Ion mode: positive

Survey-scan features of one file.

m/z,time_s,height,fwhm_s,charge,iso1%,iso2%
236.070,514,4.5e3,2,-,-,-
151.096,514,5.8e3,4,-,-,-
447.422,515,1.4e4,3,1,13,-
418.389,515,1.3e4,3,-,-,-
439.319,515,1.1e4,3,1,21,-
762.587,515,3.5e3,48,-,-,-
357.336,515,2.9e3,3,-,-,-
133.083,515,2.5e3,2,-,-,-
440.318,515,2.5e3,3,-,-,-
793.582,515,2.8e3,3,-,-,-
280.095,515,2.9e3,12,-,-,-
149.022,516,1.1e4,5,-,-,-
429.240,516,6.7e3,4,1,25,11
121.028,516,4.1e3,5,-,-,-
167.033,516,3.1e3,5,-,-,-
229.139,516,9.5e3,4,-,-,-
793.590,517,3.4e3,11,-,-,-
230.141,517,2.8e3,23,-,-,-
693.495,517,2.3e3,6,-,-,-
217.104,517,8.6e3,14,-,-,-
163.098,517,3.1e3,103,-,-,-
792.586,518,7.7e3,12,-,-,-
533.388,518,6.2e3,19,-,-,-
166.106,518,5.0e3,6,-,-,-
273.166,518,2.6e3,1,-,-,-
236.073,518,4.8e3,6,-,-,-
218.151,518,2.7e3,36,-,-,-
357.137,519,6.9e3,163,-,-,-
814.568,519,1.1e4,4,1,43,15
538.343,519,6.7e3,29,-,-,-
582.370,519,5.2e3,30,1,19,-
752.519,519,2.8e3,6,-,-,-
713.445,519,2.7e3,27,-,-,-
788.556,520,1.3e4,4,1,39,-
828.550,520,5.1e3,6,1,47,-
301.075,520,4.8e3,15,1,18,-
626.395,520,3.6e3,33,1,24,-
848.542,520,3.6e3,8,-,-,-
794.594,520,2.4e3,10,-,-,-
876.565,520,2.4e3,9,-,-,-
306.131,520,2.4e3,17,1,22,-
670.422,520,2.3e3,34,1,24,-
768.577,520,4.3e3,7,-,-,-
459.302,520,1.2e4,3,1,26,8
425.215,520,6.8e3,68,-,-,-
481.284,520,5.9e3,3,1,30,-
403.241,520,4.9e3,3,1,30,-
689.554,520,2.5e3,10,-,-,-
354.283,521,4.1e3,13,-,-,-
504.359,521,3.4e3,4,1,36,-
236.070,521,4.4e3,3,1,17,-
489.362,521,3.8e3,20,-,-,-
766.569,521,1.1e4,10,1,40,-
229.139,523,9.2e3,10,-,-,-
455.371,524,3.1e3,4,1,30,-
411.343,524,4.2e3,3,1,27,-
247.167,524,3.1e3,13,-,-,-
282.281,525,5.4e3,4,1,22,-
268.264,525,5.0e3,3,1,19,-
254.246,525,4.4e3,4,1,20,-
296.295,525,3.5e3,3,-,-,-
360.322,525,2.7e3,3,-,-,-
212.203,525,2.4e3,3,-,-,-
303.303,526,1.6e4,3,1,24,-
268.261,526,5.3e3,4,1,18,-
226.215,526,3.4e3,2,-,-,-
240.229,526,3.3e3,2,1,21,-
621.438,527,2.7e3,32,-,-,-
550.628,528,1.0e4,5,1,36,7
705.983,528,2.5e3,3,1,35,-
704.012,528,2.3e3,3,2,49,-
681.494,529,4.0e3,3,2,74,-
166.102,529,4.0e3,4,-,-,-
683.970,529,3.1e3,3,2,74,-
659.481,530,5.1e3,3,2,79,-
788.621,530,3.7e3,4,-,-,-
411.342,530,2.8e3,3,1,28,-
661.959,530,5.0e3,3,2,72,-
312.326,530,1.3e4,4,1,22,-
437.360,531,2.7e3,4,1,27,-
637.469,531,6.8e3,3,2,68,-
639.946,531,5.9e3,3,2,66,-
615.457,531,8.1e3,3,2,67,-
618.429,531,4.8e3,3,2,39,-
617.933,532,6.8e3,3,2,68,-
236.070,532,3.8e3,3,-,-,-
419.314,532,4.7e3,6,1,25,-
441.297,532,8.8e3,7,1,27,-
229.142,532,8.8e3,2,-,-,-
593.441,532,8.7e3,3,2,68,-
595.919,532,8.4e3,3,2,59,-
598.395,533,2.9e3,3,2,69,-
571.431,534,9.8e3,3,2,61,-
573.906,534,9.6e3,3,2,62,-
354.286,534,3.1e3,32,-,-,-
551.895,535,9.8e3,3,2,65,-
549.416,535,9.6e3,3,2,57,-
554.370,535,3.6e3,3,2,61,-
532.860,535,2.3e3,4,-,-,-
529.879,536,1.0e4,3,2,54,-
521.510,536,9.7e3,6,1,20,5
527.404,536,9.4e3,3,2,58,-
229.142,536,8.3e3,3,-,-,-
788.609,536,2.5e3,6,-,-,-
217.107,536,8.1e3,2,-,-,-
354.280,536,2.7e3,3,-,-,-
507.867,537,8.5e3,3,2,50,-
510.344,537,3.7e3,3,2,56,-
505.388,537,6.9e3,3,2,61,-
236.073,537,3.8e3,8,-,-,-
485.854,537,7.2e3,3,2,54,-
483.375,537,4.5e3,3,2,55,-
463.840,538,3.6e3,3,2,45,-
466.318,538,2.9e3,4,2,50,-
284.298,540,1.4e4,3,-,-,-
280.100,540,8.0e3,3,-,-,-
312.327,540,7.2e3,1,-,-,-
310.312,540,5.9e3,1,-,-,-
167.993,540,4.5e3,2,-,-,-
316.932,540,4.3e3,3,-,-,-
132.053,540,3.4e3,2,-,-,-
264.268,540,3.1e3,2,-,-,-
318.928,540,2.3e3,2,-,-,-
236.070,541,4.9e3,8,-,-,-
149.931,541,4.4e3,162,-,-,-
166.106,541,4.4e3,6,-,-,-
728.518,541,3.1e3,23,-,-,-
229.139,541,9.2e3,8,-,-,-
706.534,541,5.5e3,21,1,37,-
226.157,541,2.7e3,6,-,-,-
756.540,541,2.5e3,13,-,-,-
217.107,541,8.1e3,2,-,-,-
230.141,542,2.6e3,22,-,-,-
525.357,543,4.0e3,3,1,24,-
455.314,544,3.4e3,8,1,29,-
865.526,544,2.4e3,40,-,-,-
640.537,544,2.9e3,3,1,34,-
236.073,544,4.2e3,7,-,-,-
645.489,544,2.5e3,3,1,45,-
226.157,545,2.8e3,8,-,-,-
601.467,545,4.1e3,3,1,28,-
596.510,545,3.5e3,3,1,38,-
226.160,545,2.6e3,5,-,-,-
557.438,546,9.1e3,3,1,29,-
229.142,546,8.6e3,3,-,-,-
552.483,546,4.5e3,3,1,28,-
513.411,546,1.9e4,3,1,27,5
447.404,546,1.1e4,3,-,-,-
508.457,546,4.4e3,3,1,28,-
492.461,546,2.8e3,3,1,26,-
147.932,547,4.1e3,36,-,-,-
491.429,547,2.6e3,2,-,-,-
403.378,547,8.9e3,3,1,24,-
381.334,547,8.5e3,3,1,27,6
229.139,552,8.9e3,6,-,-,-
804.550,553,2.4e3,19,-,-,-
166.102,554,4.4e3,16,-,-,-
270.275,554,3.8e3,6,-,-,-
147.930,555,3.5e3,12,-,-,-
338.340,555,4.3e3,32,-,-,-
366.373,558,1.0e4,4,1,24,-
229.142,559,9.5e3,5,-,-,-
367.373,559,2.6e3,3,-,-,-
340.355,560,3.0e3,4,1,25,-
270.275,562,2.9e3,2,-,-,-
218.151,564,2.6e3,12,-,-,-
768.587,566,2.7e3,22,-,-,-
147.932,566,3.1e3,35,-,-,-
236.070,566,4.7e3,3,-,-,-
429.374,568,6.5e3,3,1,29,-
218.151,568,2.9e3,5,-,-,-
217.104,569,1.1e4,12,-,-,-
235.043,570,2.7e3,146,-,-,-
209.202,570,1.5e4,2,-,-,-
284.297,570,1.3e4,2,-,-,-
393.214,570,7.9e3,2,-,-,-
280.100,570,7.4e3,1,-,-,-
312.328,570,7.2e3,1,-,-,-
310.312,570,5.1e3,1,-,-,-
316.932,570,4.7e3,2,-,-,-
167.995,570,4.2e3,2,-,-,-
166.104,571,5.7e3,20,-,-,-
354.282,571,2.6e3,9,-,-,-
832.585,571,2.4e3,6,-,-,-
271.184,571,2.3e3,8,-,-,-
229.139,571,1.2e4,19,-,-,-
136.021,571,4.5e3,166,-,-,-
148.087,571,4.6e3,153,-,-,-
218.148,572,2.7e3,3,-,-,-
230.141,573,2.8e3,2,-,-,-
569.365,574,1.2e4,4,1,26,13
531.641,574,2.8e3,2,-,-,-
787.601,576,2.6e3,16,-,-,-
236.073,576,5.1e3,2,-,-,-
236.070,578,5.2e3,5,-,-,-
137.107,578,3.5e3,138,-,-,-
230.141,578,2.9e3,5,-,-,-
164.118,578,2.6e3,135,-,-,-
123.091,578,1.0e4,141,-,-,-
429.370,578,2.4e3,3,1,44,-
242.282,579,2.4e3,4,-,-,-
236.073,580,5.2e3,3,-,-,-
703.575,582,2.4e3,23,-,-,-
229.142,583,1.2e4,9,-,-,-
746.566,584,4.6e3,3,-,-,-
794.566,584,3.1e3,37,-,-,-
746.572,584,4.5e3,22,-,-,-
242.282,584,2.6e3,6,-,-,-
273.166,585,2.8e3,3,-,-,-
429.371,585,7.6e3,5,1,33,-
236.073,586,5.7e3,6,1,12,-
768.552,586,5.1e3,25,-,-,-
230.141,586,3.4e3,15,-,-,-
684.200,587,2.5e3,7,1,65,-
248.055,587,4.0e3,152,-,-,-
220.023,588,5.8e3,101,-,-,-
218.151,588,3.1e3,26,-,-,-
229.139,588,1.2e4,2,-,-,-
783.563,588,5.2e3,4,-,-,-
338.344,588,2.9e3,5,-,-,-
536.165,589,2.3e3,3,1,57,35
354.286,590,2.5e3,47,-,-,-
109.076,592,4.9e3,123,-,-,-
884.603,592,3.2e3,8,1,52,-
242.282,592,2.6e3,7,-,-,-
273.163,592,2.5e3,5,-,-,-
621.439,592,2.3e3,40,-,-,-
848.539,592,2.7e3,36,-,-,-
217.104,593,1.4e4,59,-,-,-
245.099,593,2.8e3,33,-,-,-
190.107,593,2.4e3,40,-,-,-
236.070,594,6.0e3,6,-,-,-
416.364,595,3.5e3,4,1,29,-
740.553,595,2.3e3,9,-,-,-
783.572,595,5.1e3,7,-,-,-
162.102,595,3.3e3,145,-,-,-
832.582,595,1.1e4,22,1,49,-
472.365,596,2.4e3,32,1,38,-
166.104,596,6.2e3,18,-,-,-
152.118,596,2.4e3,59,-,-,-
229.142,598,1.3e4,3,1,23,-
209.202,600,1.8e4,1,-,-,-
332.334,600,1.3e4,2,-,-,-
312.327,600,8.9e3,2,-,-,-
141.000,600,6.5e3,2,-,-,-
310.312,600,6.3e3,1,-,-,-
316.932,600,4.8e3,1,-,-,-
133.064,600,3.0e3,4,-,-,-
382.315,600,2.3e3,2,-,-,-
234.040,601,1.9e4,161,-,-,-
236.073,601,6.9e3,2,-,-,-
783.572,601,6.1e3,3,-,-,-
166.107,601,5.9e3,12,-,-,-
428.335,601,2.4e3,64,-,-,-
229.142,601,1.3e4,14,-,-,-
532.384,601,1.0e4,40,1,31,-
834.593,601,3.7e3,23,-,-,-
746.577,601,3.5e3,14,-,-,-
744.588,601,4.9e3,20,-,-,-
147.933,601,2.6e3,2,-,-,-
125.084,602,1.9e4,142,-,-,-
766.570,602,5.0e3,19,1,39,-
230.141,602,3.2e3,2,-,-,-
812.609,602,3.0e3,34,-,-,-
740.553,602,2.8e3,14,1,35,-
718.575,603,2.5e3,26,-,-,-
245.099,603,2.4e3,3,-,-,-
768.549,604,3.3e3,8,-,-,-
810.595,605,1.6e4,31,1,33,-
230.144,605,3.0e3,4,-,-,-
116.107,605,2.8e3,68,-,-,-
362.921,605,2.4e3,4,-,-,-
236.073,606,6.7e3,8,-,-,-
687.496,606,3.4e3,4,1,54,-
273.166,606,2.9e3,3,-,-,-
722.553,607,5.3e3,4,1,36,9
242.282,607,2.8e3,9,-,-,-
242.285,607,2.8e3,9,1,21,-
230.141,609,3.1e3,6,-,-,-
492.476,610,4.1e3,4,1,30,9
149.081,610,4.6e3,115,-,-,-
876.566,612,6.3e3,17,-,-,-
768.567,612,2.4e3,6,-,-,-
242.282,612,2.8e3,6,-,-,-
703.576,612,3.6e3,36,-,-,-
147.930,613,3.0e3,10,-,-,-
273.169,613,2.6e3,9,-,-,-
445.365,613,5.3e3,4,1,35,13
245.099,615,2.4e3,2,-,-,-
230.144,617,3.0e3,4,-,-,-
236.073,620,6.8e3,8,1,13,-
230.141,621,2.4e3,2,-,-,-
247.167,624,4.1e3,66,-,-,-
273.166,624,2.8e3,2,-,-,-
110.071,625,5.6e3,144,-,-,-
230.141,625,3.0e3,5,-,-,-
220.023,625,5.1e3,11,-,-,-
788.619,625,5.2e3,4,-,-,-
109.076,625,4.6e3,18,-,-,-
242.282,626,2.8e3,10,-,-,-
245.138,626,2.7e3,5,-,-,-
229.142,626,1.2e4,6,-,-,-
472.364,626,2.3e3,11,1,40,-
166.107,627,5.1e3,3,-,-,-
229.139,628,1.2e4,11,-,-,-
147.932,629,3.0e3,15,-,-,-
167.153,629,2.6e3,2,-,-,-
152.118,629,2.5e3,13,-,-,-
138.102,630,6.7e3,114,-,-,-
164.118,630,2.7e3,6,-,-,-
312.327,630,8.1e3,1,-,-,-
393.212,630,7.6e3,3,-,-,-
141.002,630,7.4e3,2,-,-,-
280.098,630,7.2e3,2,-,-,-
310.312,630,6.4e3,1,-,-,-
370.356,630,3.7e3,5,-,-,-
133.064,630,3.1e3,9,-,-,-
111.091,631,9.0e3,97,1,10,-
194.154,631,8.4e3,38,-,-,-
236.070,631,6.8e3,4,-,-,-
166.105,631,7.2e3,12,-,-,-
150.102,631,5.6e3,15,-,-,-
274.273,631,4.5e3,3,-,-,-
100.112,631,1.5e4,5,1,6,-
190.106,631,2.3e3,6,-,-,-
663.496,632,7.4e3,5,-,-,-
97.076,632,4.3e3,109,-,-,-
724.568,632,3.2e3,5,-,-,-
824.559,632,2.8e3,4,-,-,-
437.195,633,4.3e3,5,-,-,-
560.497,633,3.2e3,3,-,-,-
338.340,634,3.5e3,16,-,-,-
664.492,634,3.2e3,3,-,-,-
165.112,635,9.8e3,3,-,-,-
236.073,635,9.6e3,12,-,-,-
301.075,635,5.5e3,4,-,-,-
337.104,635,2.6e3,6,1,25,-
561.417,635,2.4e3,5,1,38,-
243.941,635,2.4e3,3,-,-,-
361.233,635,1.4e4,4,-,-,-
359.241,635,1.1e4,3,-,-,-
229.142,635,1.0e4,5,-,-,-
713.444,635,9.9e3,3,-,-,-
326.876,635,4.9e3,3,1,16,-
218.151,635,4.4e3,35,-,-,-
441.297,635,3.7e3,4,-,-,-
425.214,635,3.6e3,3,1,27,-
534.486,635,2.8e3,3,-,-,-
158.963,635,1.9e4,4,-,-,-
261.130,635,1.8e4,3,-,-,-
121.966,635,1.2e4,1,-,-,-
148.087,635,5.8e3,22,-,-,-
123.963,635,5.8e3,1,-,-,-
854.561,636,1.7e4,2,-,-,-
305.157,636,1.5e4,2,-,-,-
866.516,636,6.0e3,1,-,-,-
189.114,636,4.5e3,17,-,-,-
749.512,636,1.9e4,1,-,-,-
816.586,636,1.6e4,1,1,35,59
797.518,636,1.5e4,2,-,-,-
856.576,636,1.2e4,2,-,-,-
884.607,636,7.4e3,2,-,-,-
309.088,636,7.0e3,2,-,-,-
344.875,636,2.0e4,1,-,-,-
494.808,636,1.7e4,2,-,-,-
842.522,636,1.3e4,2,1,51,-
784.867,636,1.3e4,1,-,-,-
730.528,636,1.1e4,2,-,-,-
432.165,636,9.0e3,1,-,-,-
858.592,636,8.5e3,2,-,-,-
477.755,636,6.1e3,2,-,-,-
328.897,636,5.8e3,1,-,-,-
785.068,636,5.5e3,2,-,-,-
868.538,636,5.3e3,2,-,-,-
599.501,636,4.8e3,3,-,-,-
890.516,636,3.8e3,2,-,-,-
974.488,636,3.5e3,1,-,-,-
500.276,636,3.1e3,1,-,-,-
544.338,636,2.8e3,1,-,-,-
232.927,636,2.0e4,2,-,-,-
319.194,636,2.0e4,2,-,-,-
748.529,636,1.8e4,2,-,-,-
770.613,636,1.8e4,2,1,50,-
424.776,636,1.8e4,2,-,-,-
773.615,636,1.7e4,1,-,-,-
731.600,636,1.7e4,2,-,-,-
575.502,636,1.6e4,3,1,34,-
776.554,636,1.6e4,2,1,55,-
764.058,636,1.5e4,1,1,58,-
779.052,636,1.5e4,2,2,154,-
474.832,636,1.4e4,1,-,-,-
689.559,636,1.3e4,2,1,50,-
198.940,636,1.2e4,2,-,-,-
750.042,636,1.2e4,1,-,-,-
463.741,636,1.1e4,2,2,46,-
700.526,636,1.1e4,2,-,-,-
404.787,636,1.0e4,2,2,49,-
753.543,636,1.0e4,2,-,-,-
605.550,636,1.0e4,3,1,34,-
425.783,636,1.0e4,2,-,-,-
